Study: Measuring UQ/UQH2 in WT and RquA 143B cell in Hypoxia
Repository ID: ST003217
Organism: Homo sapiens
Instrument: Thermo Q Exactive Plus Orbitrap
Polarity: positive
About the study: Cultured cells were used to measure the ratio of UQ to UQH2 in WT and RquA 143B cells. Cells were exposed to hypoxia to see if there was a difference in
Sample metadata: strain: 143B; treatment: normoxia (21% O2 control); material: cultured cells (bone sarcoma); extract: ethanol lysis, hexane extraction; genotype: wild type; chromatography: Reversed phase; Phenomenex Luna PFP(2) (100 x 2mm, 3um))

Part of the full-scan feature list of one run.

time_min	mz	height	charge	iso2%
4.71	820.615	4.2e5	-	-
4.71	666.640	2.6e5	1	-
4.71	778.573	2.3e5	-	-
4.71	611.598	2.1e5	-	-
4.71	774.598	1.9e5	1	-
4.71	628.603	9.3e6	1	14
4.71	646.613	8.4e6	1	12
4.71	744.590	8.9e5	-	-
4.71	703.571	2.2e5	-	-
4.72	602.587	3.8e6	1	-
4.72	620.598	3.1e6	1	-
4.72	668.595	4.0e6	1	12
4.72	610.592	4.3e5	-	-
4.72	818.600	2.6e5	-	-
4.72	684.568	2.3e5	1	37
4.72	649.625	2.0e5	-	-
4.72	794.591	3.5e5	-	-
4.72	642.579	1.5e6	1	-
4.73	616.560	4.8e5	-	-
4.77	679.584	2.5e5	1	-
4.82	634.614	1.2e6	1	-
4.82	616.603	1.0e6	1	-
4.82	656.595	6.8e5	1	13
4.82	615.636	1.9e5	-	-
4.85	608.598	5.4e5	1	-
4.85	610.615	3.9e5	-	-
4.86	840.729	2.2e5	1	-
4.86	604.525	2.0e5	-	-
4.86	862.715	4.6e5	1	-
4.87	605.537	2.5e5	1	-
4.87	836.600	2.2e5	1	-
4.87	812.619	1.8e5	-	-
4.87	786.600	4.0e6	1	13
4.87	758.569	3.1e6	1	-
4.87	784.584	1.4e6	1	-
4.87	744.590	5.8e5	1	-
4.87	735.572	5.5e5	-	-
4.87	603.522	5.3e5	-	-
4.87	718.573	5.1e5	-	-
4.87	834.604	4.0e5	-	-
4.87	720.557	3.2e5	1	-
4.87	794.592	3.0e5	1	-
4.87	645.539	2.9e5	-	-
4.87	716.558	2.9e5	-	-
4.87	690.543	2.4e5	1	-
4.87	813.684	1.8e5	-	-
4.88	647.459	9.0e6	1	11
4.88	750.407	8.1e5	1	-
4.88	820.618	2.9e5	1	-
4.88	835.608	2.2e5	-	-
4.88	752.409	4.6e5	1	9
4.90	670.610	5.8e6	1	12
4.90	686.585	4.5e5	1	18
4.90	630.619	8.6e6	1	-
4.90	649.632	4.5e6	-	-
4.90	610.185	3.0e6	1	44
4.91	648.629	9.4e6	-	-
4.92	674.644	3.3e5	1	-
4.93	656.634	2.2e5	1	20
4.96	622.614	2.4e6	1	-
4.96	604.604	2.3e6	1	-
4.96	644.594	6.9e5	1	13
4.98	633.636	4.6e5	-	-
5.01	606.620	6.9e5	1	-
5.01	788.894	2.6e5	1	-
5.02	650.644	2.6e6	1	12
5.02	796.587	2.7e5	-	-
5.03	615.633	4.9e5	-	-
5.04	662.646	6.6e5	-	-
5.05	644.634	6.3e5	1	-
5.05	684.628	4.2e5	-	-
5.05	663.634	3.0e5	-	-
5.05	685.616	2.1e5	-	-
5.07	609.582	2.8e5	-	-
5.07	610.592	6.7e5	-	-
5.07	605.613	2.3e5	1	-
5.08	624.630	7.8e5	-	-
5.08	760.585	5.0e6	1	-
5.08	663.454	1.8e6	1	12
5.08	685.436	1.7e6	1	11
5.08	701.410	1.4e6	-	-
5.08	734.568	1.3e6	-	-
5.08	706.538	1.2e6	1	15
5.08	615.623	4.6e5	-	-
5.08	625.633	3.5e5	1	16
5.08	796.590	3.2e5	-	-
5.08	663.648	2.4e5	-	-
5.08	770.624	2.1e5	1	-
5.08	646.622	2.1e5	1	-
5.09	618.618	2.0e6	1	15
5.09	605.545	2.3e5	1	-
5.09	636.629	1.7e6	1	-
5.09	658.610	1.1e6	1	11
5.09	735.572	5.2e5	-	-
5.14	600.609	4.8e5	1	-
5.16	638.647	3.2e5	-	-
5.16	615.570	9.4e5	1	-
5.18	676.661	1.8e6	1	13
5.18	658.650	1.6e6	1	-
5.18	698.642	7.3e5	1	13
5.18	714.627	1.9e5	1	-
5.19	689.193	1.8e5	-	-
5.19	684.203	4.6e6	1	52
5.19	705.131	3.5e5	1	61
5.20	602.592	2.0e5	-	-
5.20	660.661	3.0e5	1	-
5.23	672.626	3.9e6	-	-
5.23	674.633	4.6e5	-	-
5.23	770.595	1.9e5	-	-
5.24	796.584	2.8e5	-	-
5.24	632.634	1.1e7	1	-
5.24	650.645	1.0e7	1	11
5.24	673.630	1.8e6	-	-
5.24	614.623	1.8e6	-	-
5.24	688.600	9.7e5	1	13
5.25	634.646	2.5e6	-	-
5.26	635.652	8.9e5	-	-
5.26	615.621	5.9e5	1	-
5.26	608.642	5.5e5	1	-
5.26	798.537	5.3e5	1	-
5.26	628.603	3.6e5	-	-
5.28	903.658	3.6e5	1	21
5.28	882.734	2.8e5	-	-
5.33	796.578	2.3e5	1	-
5.33	703.565	2.0e5	-	-
5.37	702.414	6.4e5	1	-
5.37	611.596	3.0e5	-	-
5.39	871.734	2.0e5	-	-
5.41	653.664	3.9e5	-	-
5.42	664.658	6.0e5	1	-
5.42	646.651	5.5e5	1	-
5.43	602.611	1.9e5	-	-
5.43	897.743	2.0e5	1	-
5.43	602.619	1.8e5	-	-
5.58	636.666	1.7e6	1	11
5.59	662.678	2.9e5	-	-
5.60	700.658	4.6e5	1	13
5.60	678.676	1.2e6	1	13
5.60	660.666	1.1e6	1	-
5.72	760.221	1.6e6	1	-
5.73	758.222	2.6e6	1	-
5.73	762.219	3.8e5	1	-
5.74	870.585	4.1e5	1	32
5.74	892.556	2.2e5	1	-
5.74	908.538	1.8e5	1	-
5.85	616.638	2.6e5	-	-
5.86	901.645	1.5e6	1	29
5.86	863.691	1.4e6	1	23
5.86	880.718	1.3e6	1	22
5.86	885.673	1.2e6	1	22
5.91	612.608	2.1e6	1	-
5.91	746.571	1.9e6	1	16
5.91	615.632	5.8e5	-	-
5.91	824.554	3.6e5	-	-
5.91	796.585	3.1e5	-	-
5.92	943.714	2.3e5	1	-
5.95	722.509	2.6e5	-	-
5.97	764.520	2.6e5	1	-
5.97	825.558	1.8e5	-	-
6.04	893.701	1.9e5	1	-
6.06	841.672	2.8e5	1	26
6.06	867.685	2.1e5	-	-
6.10	815.670	2.0e5	-	-
6.19	945.729	1.8e5	1	33
6.48	895.714	5.8e5	1	32
6.48	879.751	3.0e5	1	30
6.48	921.729	2.2e5	1	-
6.48	874.786	2.2e5	-	-
6.51	869.699	7.4e5	1	27
6.51	853.725	4.8e5	1	19
6.51	848.770	3.0e5	1	18
6.56	833.241	9.8e5	-	-
6.56	834.240	8.4e5	-	-
6.56	843.686	4.2e5	1	26
6.56	827.709	3.0e5	1	17
6.58	832.240	1.2e6	-	-
6.58	835.239	4.7e5	-	-
6.59	836.238	2.3e5	-	-
6.97	925.749	2.1e5	-	-
7.00	923.746	6.8e5	1	-
7.00	907.773	5.2e5	1	22
7.00	902.820	2.1e5	1	25
7.02	882.759	5.2e5	-	-
7.02	876.803	3.7e5	1	-
7.02	897.730	1.1e6	1	27
7.04	881.757	8.5e5	-	-
7.10	855.740	4.8e5	1	17
7.10	871.715	6.3e5	-	-
7.11	872.717	3.6e5	-	-
7.11	850.787	2.4e5	1	-
7.62	906.259	5.7e5	-	-
7.62	908.258	4.5e5	-	-
7.64	907.260	5.0e5	-	-
7.64	909.259	2.6e5	-	-
7.67	925.761	5.3e5	1	32
7.67	909.789	3.5e5	1	21
7.71	616.640	1.9e5	-	-
7.75	883.773	2.4e5	1	-
7.78	899.746	4.3e5	1	30
8.73	788.895	2.7e5	-	-
